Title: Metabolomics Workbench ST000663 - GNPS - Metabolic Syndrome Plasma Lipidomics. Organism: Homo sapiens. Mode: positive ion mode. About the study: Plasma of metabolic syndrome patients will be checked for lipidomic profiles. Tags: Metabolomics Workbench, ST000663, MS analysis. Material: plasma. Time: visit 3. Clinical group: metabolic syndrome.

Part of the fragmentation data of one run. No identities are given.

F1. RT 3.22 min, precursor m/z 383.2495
- 323.2262, 1000
- 341.2350, 486
- 359.2487, 33
- 383.2550, 333

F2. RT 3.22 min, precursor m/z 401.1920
- 289.0809, 216
- 309.2078, 41
- 323.2192, 135
- 401.1900, 1000

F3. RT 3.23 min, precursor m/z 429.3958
- 69.0696, 144
- 177.0419, 231
- 349.1754, 324
- 369.1927, 1000
- 383.3347, 227
- 394.3734, 345

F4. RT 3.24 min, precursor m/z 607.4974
- 165.0888, 233
- 219.1709, 87
- 219.1803, 35
- 249.2076, 55
- 323.2248, 1000
- 323.2616, 158
- 341.2397, 509
- 341.2733, 43
- 359.2466, 66
- 430.3756, 97
- 431.3862, 488
- 506.3244, 105
- 572.4720, 56
- 607.5015, 916

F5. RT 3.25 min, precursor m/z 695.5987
- 351.3082, 1000
- 635.4523, 162
- 695.6000, 253

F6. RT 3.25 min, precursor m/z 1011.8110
- 309.2098, 30
- 667.5162, 1000
- 685.5229, 36
- 727.5350, 134
- 951.7876, 37
- 1011.8075, 934

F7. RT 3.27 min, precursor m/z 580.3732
- 161.1312, 36
- 219.1709, 674
- 562.4079, 136
- 562.4949, 1000
- 580.3795, 462

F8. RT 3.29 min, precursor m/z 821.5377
- 219.1746, 82
- 294.1063, 151
- 368.1802, 110
- 400.1504, 75
- 456.2142, 104
- 477.1861, 54
- 506.1908, 297
- 562.2524, 414
- 586.3453, 173
- 618.3171, 865
- 674.3782, 292
- 730.4421, 172
- 804.5148, 745
- 821.5409, 1000

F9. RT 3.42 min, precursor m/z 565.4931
- 88.1134, 131
- 176.0709, 33
- 442.3664, 110
- 460.3792, 262
- 478.3872, 1000
- 547.4453, 33
- 565.4908, 581

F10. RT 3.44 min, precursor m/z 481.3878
- 177.0868, 204
- 223.0629, 160
- 256.9716, 268
- 257.0009, 268
- 275.0079, 448
- 298.0824, 384
- 361.0072, 159
- 421.3085, 228
- 445.3791, 646
- 446.3798, 1000
- 463.3129, 180
- 463.3721, 449
- 463.3982, 419
- 464.3870, 467

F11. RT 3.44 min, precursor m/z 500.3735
- 102.1245, 19
- 102.1357, 28
- 162.0530, 98
- 189.1230, 17
- 405.3729, 93
- 419.3828, 13
- 447.3731, 39
- 459.3426, 132
- 464.3828, 40
- 465.3817, 91
- 482.3746, 169
- 500.3755, 1000

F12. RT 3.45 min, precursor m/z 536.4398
- 59.0648, 62
- 119.0863, 41
- 120.0921, 31
- 281.0488, 182
- 416.2701, 154
- 416.3896, 39
- 430.4098, 78
- 442.3665, 278
- 460.3704, 383
- 460.4102, 61
- 478.3916, 1000
- 501.3954, 212
- 519.4450, 86
- 536.4409, 920
